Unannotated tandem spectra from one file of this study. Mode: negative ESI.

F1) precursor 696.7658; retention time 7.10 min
<mz>637.3436 152.8237 187.8578 113.0908</mz>
<intensity>100 88 82 77</intensity>

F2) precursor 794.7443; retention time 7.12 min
<mz>96.9695 97.9271 78.9586 160.8132 138.0968 135.9119 79.8981 66.9032</mz>
<intensity>100 85 75 74 65 65 58 51</intensity>

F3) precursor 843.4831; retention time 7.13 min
<mz>281.2484 745.5071 253.2171 279.2324 152.9964 588.9448 302.0573 597.2448 147.1619 264.9554 457.7568 424.9778 96.9596 93.9264</mz>
<intensity>100 52 43 11 10 8 7 7 7 7 7 6 6 6</intensity>

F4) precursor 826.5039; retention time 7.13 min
<mz>96.9696 78.9587 404.9266 237.8732 505.0394 65.0075 102.8741 284.7864 76.0349</mz>
<intensity>100 33 7 6 5 5 5 5 5</intensity>

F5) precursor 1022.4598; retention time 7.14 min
<mz>96.9696 78.9587 194.9467 176.9366 87.9399 376.3952 551.5773 77.9613 365.0229 88.0510 427.6835 174.9642</mz>
<intensity>100 21 18 14 12 11 11 10 10 10 9 9</intensity>

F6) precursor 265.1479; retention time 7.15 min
<mz>265.1477 96.9600 91.3169 211.7723</mz>
<intensity>100 29 6 1</intensity>

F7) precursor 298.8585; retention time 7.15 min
<mz>283.1533 147.1886</mz>
<intensity>100 83</intensity>

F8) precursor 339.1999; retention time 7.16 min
<mz>339.1994 84.3098 148.5303 137.7558 246.3322 66.7029 53.9932</mz>
<intensity>100 3 3 3 3 3 2</intensity>

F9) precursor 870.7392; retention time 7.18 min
<mz>281.2484 773.5510 685.9899 557.8707 96.9601 735.6838 282.2510 166.1445 311.2556 409.2159 152.8554 103.8911</mz>
<intensity>100 15 13 13 12 11 11 11 10 10 10 9</intensity>

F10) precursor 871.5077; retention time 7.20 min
<mz>281.2486 773.5377 96.9600 740.5842 817.4959 549.6430 281.1756 78.9592</mz>
<intensity>100 19 18 4 3 3 3 3</intensity>

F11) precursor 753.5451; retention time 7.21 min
<mz>241.2171 152.9961 78.9584 288.2934 377.2071 395.2173 188.9700 514.0980 96.9693 464.0485 442.4003</mz>
<intensity>100 61 21 20 19 14 10 10 9 9 9</intensity>

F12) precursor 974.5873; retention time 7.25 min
<mz>96.9695 78.9586 734.4757 301.8809 405.8739 360.0917 407.1215 142.8584</mz>
<intensity>100 26 5 4 4 4 3 3</intensity>

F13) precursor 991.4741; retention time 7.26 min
<mz>281.2484 773.5353 633.1456 445.3870 462.8585 726.4025 218.8143 172.0296 122.9586 229.2436</mz>
<intensity>100 45 5 5 5 4 4 4 4 4</intensity>

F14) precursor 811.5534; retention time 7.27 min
<mz>281.2493 319.2643 279.2329 280.2365 811.5493 293.2471 338.9424 564.3530 354.0316</mz>
<intensity>100 68 43 20 16 11 9 9 9</intensity>

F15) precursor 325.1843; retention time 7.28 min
<mz>325.1844 183.0126 298.6875 93.9476 119.9484</mz>
<intensity>100 1 1 1 1</intensity>

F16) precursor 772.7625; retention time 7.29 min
<mz>281.2487 152.9960 255.2324</mz>
<intensity>100 2 1</intensity>

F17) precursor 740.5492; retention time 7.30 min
<mz>288.2926 241.2173 740.5480 152.9958 289.2969 171.0062 469.2568 377.2083 242.2206</mz>
<intensity>100 40 24 8 4 3 2 2 2</intensity>

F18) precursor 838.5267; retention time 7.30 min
<mz>288.2924 740.5494 241.2171 96.9601 152.9956 289.2968 469.2581 287.2860 741.5556 532.3734 198.1839 159.8733 553.5870</mz>
<intensity>100 44 42 11 7 3 3 2 2 2 2 2 2</intensity>

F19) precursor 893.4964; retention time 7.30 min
<mz>281.2488 773.5326 200.7684 233.7886 213.9502</mz>
<intensity>100 26 5 4 4</intensity>

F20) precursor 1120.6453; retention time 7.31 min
<mz>96.9696 78.9587 960.1667 194.9473 182.0666 276.9201 108.0456 110.0287 96.8962</mz>
<intensity>100 22 13 11 10 10 10 10 9</intensity>

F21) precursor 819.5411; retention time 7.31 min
<mz>253.2181 819.5443 403.2610 551.1123 241.0135 737.5854 327.8999 141.1216</mz>
<intensity>100 72 58 17 14 12 12 11</intensity>

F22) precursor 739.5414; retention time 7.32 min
<mz>288.2927 241.2175 287.2865 152.9959 739.5399 469.2559 171.0070 242.2207 377.2088 78.9585 432.3810 468.5114 183.9203 96.9697 98.9780 151.8085</mz>
<intensity>100 50 32 13 7 2 2 2 2 2 1 1 1 1 1 1</intensity>

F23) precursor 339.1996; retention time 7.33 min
<mz>339.1996 284.8827 147.8804 186.2414 54.0451 64.0371 87.9889</mz>
<intensity>100 2 2 2 2 2 2</intensity>

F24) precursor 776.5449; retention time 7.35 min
<mz>282.2521 281.2487 283.2557 776.5477 284.2584 524.4556 198.8274 254.2201 548.6287 375.3658 253.2176</mz>
<intensity>100 78 72 23 23 5 5 5 5 5 4</intensity>

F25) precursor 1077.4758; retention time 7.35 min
<mz>859.5373 305.2478 255.2332 391.2279 241.0130 769.3843 429.5013 152.9952 309.8327 170.2071 147.8321 187.8771 101.1211</mz>
<intensity>100 21 9 6 6 5 5 5 5 5 5 4 4</intensity>

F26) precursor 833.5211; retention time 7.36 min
<mz>833.5250 251.2014 437.0617 87.9433 623.1158 283.2619 279.1243 443.5239 88.0201 105.9823 105.0925</mz>
<intensity>100 96 66 63 62 61 60 60 51 50 48</intensity>

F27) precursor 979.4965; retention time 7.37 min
<mz>859.5398 255.2327 305.2477 241.0122 553.2761 658.5668 300.8934 167.8008</mz>
<intensity>100 75 48 25 19 17 13 11</intensity>

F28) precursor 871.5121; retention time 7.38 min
<mz>281.2485 96.9600 773.5369 282.2523 152.9953 774.5494</mz>
<intensity>100 25 25 5 3 1</intensity>

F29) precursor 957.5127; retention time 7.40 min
<mz>859.5377 305.2495 255.2302 147.9671 71.9549</mz>
<intensity>100 46 32 20 18</intensity>

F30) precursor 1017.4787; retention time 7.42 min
<mz>216.9283 198.9177 96.9695 78.9584 281.2480 799.5421 307.2645 176.9355 663.4162 314.9035 492.3780 201.1738 351.9719 687.5498 104.1442 651.7774</mz>
<intensity>100 70 44 17 4 4 3 2 2 2 2 2 2 2 2 2</intensity>

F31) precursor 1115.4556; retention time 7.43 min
<mz>216.9282 198.9178 96.9696 78.9586 314.9044 799.5377 176.9359 373.2903 749.2569 439.9308 359.2901 314.8709</mz>
<intensity>100 64 31 16 12 7 3 2 2 2 2 2</intensity>

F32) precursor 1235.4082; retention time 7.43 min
<mz>318.8765 336.8874 300.8665 216.9286 96.9696 198.9183 799.5466 608.6303 318.9116 586.9952 534.7237 142.8115 90.9542 97.8704</mz>
<intensity>100 80 68 35 19 16 6 5 5 5 5 5 4 4</intensity>

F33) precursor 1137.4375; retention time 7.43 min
<mz>318.8765 300.8657 336.8860 216.9289 96.9696 198.9181 78.9587 522.1046 863.5735 735.3956 693.4327 736.5014 237.8385 147.8887</mz>
<intensity>100 79 61 48 23 13 12 8 7 7 7 7 7 6</intensity>

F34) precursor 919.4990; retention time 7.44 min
<mz>198.9178 96.9695 216.9283 78.9587 799.5364 421.1083 636.5109</mz>
<intensity>100 94 75 29 3 3 3</intensity>

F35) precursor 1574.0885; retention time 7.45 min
<mz>281.2483 773.5341 799.5505 307.2619 410.1977 454.8267 206.7271 243.7082 181.9517 323.5846 204.9909 224.3424</mz>
<intensity>100 39 31 28 5 4 4 3 3 3 3 3</intensity>

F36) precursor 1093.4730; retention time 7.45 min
<mz>96.9695 799.5380 78.9586 687.5433 186.9784 692.6548 91.9553</mz>
<intensity>100 93 56 26 18 17 16</intensity>

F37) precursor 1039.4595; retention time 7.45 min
<mz>300.8650 318.8770 216.9278 78.9587 198.9182 96.9698 329.2527 276.9736</mz>
<intensity>100 90 65 29 26 22 16 15</intensity>

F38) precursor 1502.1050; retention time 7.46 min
<mz>799.5430 687.5464 307.2652 1036.3004 1472.6110 1193.7726 142.2919 290.3509 419.6613 123.4847 109.7062 121.8729 304.7874</mz>
<intensity>100 88 13 9 8 7 7 7 6 6 6 6 6</intensity>

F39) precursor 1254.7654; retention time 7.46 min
<mz>736.3665 1226.8256 1017.1851 493.4254 952.9674 894.1163 396.1706 87.9914</mz>
<intensity>100 95 90 88 87 85 82 76</intensity>

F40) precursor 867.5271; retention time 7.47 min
<mz>96.9696 164.9571 78.9587 552.9705 530.0968 133.8611 464.3989 217.9869 224.1188 447.0089 255.9704 192.8367 109.9204</mz>
<intensity>100 73 8 4 4 4 4 4 4 3 3 3 3</intensity>

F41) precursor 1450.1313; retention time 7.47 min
<mz>687.5460 168.0430 747.5615 839.3077 137.9492 772.3231</mz>
<intensity>100 14 2 2 1 1</intensity>

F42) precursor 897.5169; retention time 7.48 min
<mz>96.9696 78.9587 799.5408 687.5459 176.9359 194.9464 281.2489 307.2648 800.5492 168.0432</mz>
<intensity>100 21 14 11 9 6 5 5 2 1</intensity>

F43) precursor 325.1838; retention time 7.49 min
<mz>325.1843 212.8534 65.0022 198.2290</mz>
<intensity>100 2 2 2</intensity>

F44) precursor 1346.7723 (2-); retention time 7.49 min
<mz>799.5393 800.5462 1486.5341 194.9460 445.1415 385.9698 215.3815 286.0714 367.0891</mz>
<intensity>100 42 29 24 20 19 19 17 17</intensity>

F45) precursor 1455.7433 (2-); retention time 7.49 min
<mz>799.5386 216.9284 800.5410 1329.8049 687.5482 717.8552 684.3474 767.9227 487.9464 417.4085 546.5312 243.8188 232.2028</mz>
<intensity>100 49 33 26 26 26 24 23 21 21 20 19 16</intensity>

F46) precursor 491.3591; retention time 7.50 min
<mz>473.1886 384.8883 265.7233 141.0854 226.9208</mz>
<intensity>100 52 50 44 44</intensity>

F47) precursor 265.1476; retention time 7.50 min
<mz>265.1475 96.9600 246.0443 233.9314 138.1115 250.2487 71.0461 62.9043</mz>
<intensity>100 26 3 3 3 2 2 2</intensity>

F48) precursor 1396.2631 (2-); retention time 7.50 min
<mz>799.5369 194.9459 687.5519 2331.8701 800.5439 1187.0431 1881.7252 693.1812 673.0868 544.7739 485.0256</mz>
<intensity>100 41 20 14 14 14 11 11 9 9 8</intensity>

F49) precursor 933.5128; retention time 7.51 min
<mz>835.5400 281.2494 241.0127 255.2326 203.2297 96.9595 757.6161 82.9917 827.9993 423.8737 148.1097 167.9800 215.0294 589.7823</mz>
<intensity>100 24 23 19 14 14 14 13 13 12 12 12 12 12</intensity>

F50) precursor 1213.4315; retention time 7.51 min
<mz>216.9288 198.9181 96.9694 314.9043 318.8747 150.8266 150.8148</mz>
<intensity>100 55 28 8 6 5 4</intensity>

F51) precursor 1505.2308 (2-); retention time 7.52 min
<mz>687.5440 216.9285 319.4029 590.9091 351.5104 209.9234</mz>
<intensity>100 55 52 48 39 32</intensity>

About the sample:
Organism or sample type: Homo sapiens
Instrument: Thermo Q Exactive Orbitrap
Strain: LNCaP AI
Method: negative polarity, reversed-phase C18
Extract: butanol-methanol (1:1)
Material: LNCaP AI cells
This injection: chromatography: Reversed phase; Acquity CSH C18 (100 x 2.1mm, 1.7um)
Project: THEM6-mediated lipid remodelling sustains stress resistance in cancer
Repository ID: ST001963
